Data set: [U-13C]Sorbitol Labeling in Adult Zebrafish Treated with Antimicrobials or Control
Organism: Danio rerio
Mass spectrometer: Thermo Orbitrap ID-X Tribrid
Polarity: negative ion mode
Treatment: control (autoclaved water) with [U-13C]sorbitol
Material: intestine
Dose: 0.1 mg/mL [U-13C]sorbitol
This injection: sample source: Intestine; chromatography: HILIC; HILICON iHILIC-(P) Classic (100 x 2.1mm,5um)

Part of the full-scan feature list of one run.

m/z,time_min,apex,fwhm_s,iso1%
78.959,14.26,7.4e3,5,-
101.025,14.26,4.5e3,10,-
442.017,14.27,7.2e3,8,-
130.087,14.28,2.0e4,22,7
78.959,14.29,4.9e4,2,-
103.040,14.30,8.8e3,4,-
283.266,14.30,4.1e3,13,-
174.952,14.31,3.1e4,5,-
141.014,14.31,6.3e3,6,-
201.027,14.31,4.7e3,32,-
78.959,14.32,5.2e4,7,-
111.009,14.32,1.0e4,3,-
87.009,14.32,5.4e3,14,-
275.017,14.32,4.3e3,11,-
114.936,14.33,2.3e4,16,2
120.038,14.35,9.9e3,16,-
175.961,14.36,6.4e3,7,-
191.015,14.38,8.8e3,5,-
87.009,14.41,1.1e4,5,-
111.009,14.42,1.3e5,5,2
83.025,14.42,6.5e3,8,-
78.959,14.43,3.5e4,2,-
174.952,14.43,3.0e4,14,-
103.041,14.43,7.0e3,4,-
129.019,14.43,3.8e3,14,-
119.032,14.43,3.7e3,3,-
142.021,14.44,1.9e4,3,-
366.984,14.44,6.7e3,12,10
111.009,14.45,1.3e5,6,1
191.015,14.46,1.2e4,8,-
193.026,14.46,5.1e3,8,-
191.025,14.47,1.5e4,13,-
173.009,14.47,7.7e3,11,-
118.993,14.47,6.8e3,9,-
101.025,14.48,3.9e3,8,-
85.029,14.48,3.7e3,4,-
78.959,14.50,4.5e4,5,-
128.036,14.50,3.7e3,6,-
191.023,14.52,1.3e4,10,-
293.178,14.52,4.9e3,8,-
243.011,14.52,3.9e3,27,-
174.961,14.53,4.3e4,131,-
94.981,14.53,3.7e4,4,-
73.030,14.53,1.9e4,35,-
191.025,14.53,1.2e4,5,-
191.027,14.53,4.8e3,6,-
119.037,14.55,1.0e4,7,-
156.949,14.55,6.7e3,29,21
88.041,14.55,4.1e3,4,-
402.995,14.57,3.8e3,10,-
78.959,14.58,5.8e4,8,-
256.949,14.58,4.5e3,17,-
482.961,14.59,1.2e4,10,12
120.038,14.60,1.3e4,6,-
125.900,14.63,3.4e4,10,-
112.052,14.65,5.9e3,4,-
121.031,14.65,4.2e3,10,-
174.959,14.67,5.5e4,46,-
75.009,14.67,5.7e3,11,-
121.031,14.68,4.7e3,6,-
111.009,14.68,3.7e3,4,-
78.959,14.69,4.5e4,9,-
386.033,14.69,1.2e4,11,7
112.052,14.70,1.0e4,34,-
116.935,14.70,5.1e3,4,-
124.041,14.70,3.6e3,6,-
176.935,14.71,4.0e3,115,-
142.020,14.72,2.2e4,202,-
151.043,14.73,3.9e3,20,-
117.020,14.74,5.4e3,4,-
78.959,14.76,4.2e4,7,-
174.952,14.76,2.8e4,7,-
89.025,14.79,1.1e5,3,-
182.989,14.79,9.6e4,62,-
125.900,14.79,4.0e4,13,-
371.538,14.79,4.5e3,12,39
117.019,14.80,7.8e3,52,-
256.961,14.80,6.1e3,11,-
101.025,14.80,5.7e3,5,-
87.009,14.80,3.8e3,5,-
120.038,14.83,1.4e4,13,-
121.031,14.84,4.6e3,8,-
174.969,14.84,3.6e3,13,-
201.027,14.85,5.3e3,10,-
89.025,14.88,1.1e5,2,-
114.936,14.88,3.2e4,32,-
174.952,14.88,2.0e4,11,-
78.959,14.89,4.2e4,3,-
111.020,14.92,4.2e3,54,-
141.020,14.93,1.6e4,16,-
119.037,14.93,1.2e4,38,-
156.950,14.93,6.8e3,51,-
145.101,14.93,5.6e3,9,-
145.100,14.93,4.3e3,12,-
125.900,14.94,3.8e4,5,-
174.966,14.95,4.8e3,7,-
78.959,14.96,3.9e4,2,-
121.031,14.96,4.0e3,14,-
125.900,14.97,3.9e4,3,-
78.959,14.99,4.0e4,7,-
120.038,15.02,1.4e4,9,-
78.959,15.03,4.3e4,2,-
132.868,15.03,5.9e3,26,-
68.996,15.04,2.6e4,5,-
75.009,15.04,5.7e3,4,-
205.035,15.04,4.9e3,7,-
155.002,15.05,8.7e4,70,-
125.900,15.05,3.9e4,7,-
174.952,15.06,2.1e4,5,-
78.959,15.07,4.5e4,2,-
201.027,15.08,6.1e3,14,-
88.041,15.08,4.5e3,7,-
125.900,15.09,2.6e4,4,-
118.993,15.09,5.8e3,5,-
89.025,15.11,1.2e5,4,1
174.952,15.13,2.2e4,7,-
141.020,15.14,1.3e4,29,-
173.108,15.14,4.6e3,13,-
174.991,15.14,3.8e3,13,-
191.020,15.17,9.4e4,7,3
78.959,15.17,3.4e4,4,-
131.083,15.17,2.2e4,14,-
106.041,15.18,4.2e3,10,-
256.949,15.18,3.9e3,12,-
120.038,15.20,1.2e4,4,12
125.900,15.22,3.7e4,5,-
101.025,15.22,4.7e3,5,-
78.959,15.23,3.6e4,7,-
121.031,15.25,5.3e3,3,12
155.002,15.26,8.6e4,12,-
125.900,15.26,3.6e4,4,-
338.989,15.26,7.8e3,10,-
89.025,15.27,1.2e5,4,-
174.952,15.27,2.0e4,8,-
78.959,15.28,3.8e4,2,-
182.989,15.29,9.4e4,19,-
114.936,15.29,3.0e4,4,-
89.025,15.30,1.3e5,6,-
125.900,15.32,3.8e4,4,-
256.949,15.32,4.6e3,8,-
174.952,15.34,1.6e4,6,-
120.038,15.35,1.6e4,9,-
147.947,15.35,4.5e3,6,-
78.959,15.36,3.9e4,8,-
243.011,15.37,3.9e3,5,-
174.961,15.39,3.3e4,184,-
87.009,15.40,3.9e3,3,-
117.020,15.42,4.5e3,5,-
182.989,15.44,9.6e4,18,-
114.936,15.44,4.3e4,14,-
78.959,15.44,3.2e4,3,-
123.902,15.45,1.0e5,18,-
174.964,15.45,9.8e3,10,-
174.952,15.46,1.8e4,7,-
89.025,15.49,1.2e5,4,-
155.002,15.49,9.5e4,33,-
78.959,15.49,3.9e4,6,-
121.031,15.50,5.9e3,5,-
256.949,15.50,3.7e3,4,-
125.900,15.53,3.2e4,5,-
78.959,15.54,3.7e4,4,-
118.993,15.54,7.1e3,5,-
115.040,15.54,3.8e3,20,-
121.031,15.55,4.7e3,7,11
89.025,15.56,1.3e5,9,1
78.959,15.56,3.9e4,5,-
174.952,15.56,1.6e4,4,-
112.999,15.60,7.5e3,39,-
120.038,15.64,1.5e4,7,10
121.031,15.64,5.3e3,8,-
174.952,15.65,1.7e4,4,-
125.900,15.66,4.3e4,10,-
182.989,15.67,9.3e4,11,-
78.959,15.67,3.8e4,4,-
256.902,15.68,4.8e3,62,-
112.052,15.69,1.2e4,118,-
89.024,15.70,1.3e5,2,-
99.007,15.70,4.6e3,4,-
96.970,15.71,2.8e4,191,-
78.959,15.72,4.5e4,8,-
88.040,15.74,8.9e3,77,-
141.020,15.75,1.1e4,12,-
106.041,15.75,4.9e3,7,-
116.935,15.76,5.5e3,5,-
68.996,15.77,2.6e4,4,-
130.087,15.80,2.6e4,81,-
121.031,15.82,5.6e3,17,-
78.959,15.82,4.1e3,3,-
120.038,15.83,1.7e4,4,7
175.024,15.83,5.2e3,10,-
579.027,15.85,7.8e4,10,16
402.995,15.85,1.6e4,8,12
289.010,15.85,1.5e4,9,-
156.991,15.86,2.3e4,23,-
141.020,15.87,1.0e4,41,-
82.041,15.87,5.3e3,42,-
89.025,15.91,1.3e5,5,-
78.959,15.91,4.0e4,6,-
120.038,15.92,1.5e4,5,-
289.011,15.96,3.6e3,2,-
89.024,15.97,1.3e5,6,-
88.040,15.98,9.4e3,17,-
125.900,15.99,4.2e4,11,-
114.936,16.01,4.0e4,36,-
123.902,16.02,1.0e5,59,-
68.996,16.02,4.2e4,22,-
121.031,16.02,6.2e3,10,-
182.989,16.03,9.4e4,19,-
162.982,16.03,4.0e4,126,-
174.952,16.03,1.4e4,3,-
78.959,16.05,3.8e4,9,-
174.948,16.06,4.0e3,9,-
155.002,16.08,9.3e4,15,-
120.038,16.08,1.9e4,11,-
89.024,16.09,1.3e5,8,-
256.949,16.11,4.1e3,7,-
89.025,16.12,1.2e5,2,-
89.024,16.15,1.3e5,4,-
78.959,16.16,3.1e4,2,-
243.011,16.17,4.3e3,12,-
112.937,16.19,6.1e4,5,-
75.009,16.19,6.0e3,4,-
99.007,16.20,5.4e3,2,-
89.024,16.23,1.4e5,10,-
120.038,16.23,1.8e4,8,-
94.981,16.24,4.7e4,4,-
141.020,16.25,9.9e3,43,-
125.900,16.26,3.8e4,7,2
117.020,16.26,5.0e3,6,-
174.952,16.28,1.5e4,5,-
125.900,16.29,3.2e4,2,2
125.900,16.32,4.2e4,2,-
78.959,16.32,2.3e4,4,-
121.031,16.36,6.0e3,6,-
243.011,16.36,4.6e3,10,-
89.024,16.37,1.4e5,7,-
78.959,16.37,2.9e4,4,-
120.038,16.37,1.7e4,4,-
99.007,16.37,3.8e3,2,-
174.952,16.38,1.5e4,5,-
125.900,16.43,4.0e4,7,-
78.959,16.43,3.1e4,4,-
121.031,16.43,6.5e3,10,-
78.959,16.46,3.2e4,5,-
112.999,16.46,7.9e3,37,-
254.983,16.47,4.4e3,3,-
174.952,16.48,1.3e4,8,-
99.007,16.48,7.0e3,3,-
141.020,16.49,8.9e3,37,-
89.025,16.51,1.3e5,3,-
254.981,16.52,8.4e3,10,-
125.900,16.53,3.9e4,4,-
120.038,16.54,1.9e4,10,-
89.024,16.57,1.3e5,7,-
121.031,16.58,5.7e3,5,-
75.009,16.58,4.6e3,2,-
174.952,16.60,1.5e4,8,-
243.011,16.60,4.0e3,4,-
120.038,16.62,1.9e4,4,-
131.036,16.62,3.9e3,4,-
78.959,16.64,2.9e4,13,-
270.007,16.64,9.3e3,12,-
112.999,16.65,6.8e3,5,-
125.900,16.66,3.7e4,7,-
120.038,16.66,1.8e4,7,7
89.024,16.67,1.3e5,2,-
121.031,16.67,7.0e3,5,-
89.024,16.69,1.3e5,4,-
174.952,16.69,1.7e4,6,-
121.031,16.69,6.5e3,3,-
101.061,16.70,3.9e3,4,-
125.900,16.71,3.6e4,2,-
112.999,16.72,6.3e3,7,-
99.007,16.72,5.6e3,4,-
78.959,16.73,2.9e4,4,-
174.951,16.74,1.2e4,4,-
68.996,16.75,4.6e4,36,-
182.989,16.77,8.5e4,46,-
125.900,16.77,4.0e4,4,-
121.031,16.78,7.0e3,20,10
174.952,16.80,1.4e4,6,-
141.020,16.80,1.0e4,32,-
125.900,16.82,4.3e4,3,-
78.959,16.82,2.5e4,3,-
117.019,16.82,8.9e3,107,-
155.002,16.83,9.7e4,39,-
94.981,16.83,5.4e4,47,-
124.041,16.83,3.8e3,8,-
99.007,16.84,3.8e3,4,-
89.025,16.85,1.4e5,2,-
125.900,16.90,4.2e4,7,-
174.952,16.90,1.4e4,11,-
101.061,16.90,4.2e3,58,-
89.024,16.91,1.4e5,5,1
78.959,16.91,3.0e4,4,-
283.013,16.92,4.5e3,11,-
78.959,16.96,2.6e4,5,-
89.024,17.03,1.4e5,8,-
141.020,17.04,8.0e3,25,-
87.009,17.07,1.0e4,72,-
89.024,17.09,1.3e5,2,-
120.038,17.12,1.9e4,4,-
174.952,17.13,1.3e4,12,-
99.007,17.13,4.4e3,8,-
123.902,17.15,9.6e4,5,-
121.031,17.17,7.3e3,13,10
88.041,17.17,4.1e3,7,-
155.002,17.18,8.4e4,4,-
413.013,17.18,6.7e3,10,13
123.902,17.19,1.0e5,5,-
89.024,17.20,1.4e5,8,-
78.959,17.20,2.7e4,14,-
120.038,17.21,1.7e4,9,-
151.043,17.22,3.7e3,47,-
141.020,17.24,1.0e4,39,-
89.024,17.25,1.4e5,7,-
125.900,17.26,4.1e4,7,-
112.052,17.27,1.2e4,27,-
121.031,17.29,6.4e3,4,-
174.966,17.29,4.4e3,10,-
120.038,17.30,1.8e4,7,-
68.996,17.32,4.2e4,4,-
112.999,17.32,8.6e3,4,-
125.900,17.33,4.1e4,6,-
89.025,17.34,1.3e5,2,-
121.031,17.34,6.7e3,6,-
94.981,17.35,4.4e4,5,-
416.866,17.35,4.3e3,111,-
174.952,17.36,1.3e4,7,-
78.959,17.37,2.7e4,4,-
89.024,17.38,1.4e5,4,2
147.030,17.38,3.7e3,10,-
78.959,17.39,2.6e4,2,-
78.959,17.41,2.6e4,2,-
89.024,17.42,1.4e5,5,-
112.999,17.42,6.1e3,4,-
155.002,17.46,8.3e4,4,-
125.900,17.46,4.0e4,5,-
123.902,17.47,1.0e5,32,-
78.959,17.47,2.6e4,4,-
174.952,17.47,1.7e4,8,-
174.951,17.48,6.1e3,5,-
89.024,17.50,1.3e5,2,-
201.026,17.50,5.7e3,5,-
78.959,17.51,3.0e4,7,-
120.038,17.51,2.1e4,8,-
113.000,17.52,4.1e3,4,-
89.025,17.53,1.4e5,5,-
196.976,17.54,5.5e3,9,-
117.019,17.55,9.6e3,107,-
125.900,17.56,3.8e4,5,-
89.024,17.57,1.4e5,4,-
99.007,17.57,4.8e3,5,-
570.848,17.58,4.6e3,114,-
121.031,17.61,6.8e3,18,-
89.024,17.62,1.4e5,5,-
117.020,17.62,5.2e3,5,-
120.038,17.64,1.8e4,8,-
234.923,17.64,3.9e3,20,-
89.024,17.69,1.4e5,3,-
68.996,17.69,3.4e4,5,-
78.959,17.70,2.4e4,5,-
101.025,17.70,6.7e3,3,-
78.959,17.75,2.5e4,6,-
119.037,17.75,1.1e4,49,-
106.041,17.75,6.9e3,5,-
240.051,17.76,4.2e3,10,-
120.038,17.77,1.9e4,11,-
125.900,17.79,4.4e4,14,-
78.959,17.79,2.2e4,2,-
496.026,17.81,2.6e4,10,12
342.044,17.81,8.2e3,11,-
518.008,17.81,3.8e3,11,-
302.052,17.82,8.3e4,9,6
118.993,17.83,1.4e4,55,-
121.031,17.83,8.3e3,8,-
78.959,17.84,2.2e4,4,-
141.020,17.86,8.3e3,51,-
110.024,17.86,3.6e3,29,-
127.898,17.86,3.6e3,4,-
78.959,17.87,2.3e4,4,-
174.952,17.87,1.5e4,5,-
125.900,17.88,4.5e4,8,-
89.024,17.89,1.4e5,11,-
89.025,17.92,1.4e5,3,-
174.952,17.94,1.2e4,4,-
89.024,17.95,1.5e5,4,-
103.040,17.97,3.7e4,172,-
141.020,17.97,1.1e4,28,-
121.031,17.97,6.6e3,5,-
78.959,17.98,2.7e4,7,-
120.038,17.99,2.2e4,13,-
89.024,18.01,1.5e5,5,-
121.031,18.03,7.1e3,20,-
94.981,18.05,3.9e4,4,-
78.959,18.06,2.7e4,4,-
99.007,18.06,5.5e3,6,-
125.900,18.07,4.3e4,12,-
89.024,18.12,1.5e5,5,-
120.038,18.12,2.0e4,5,-
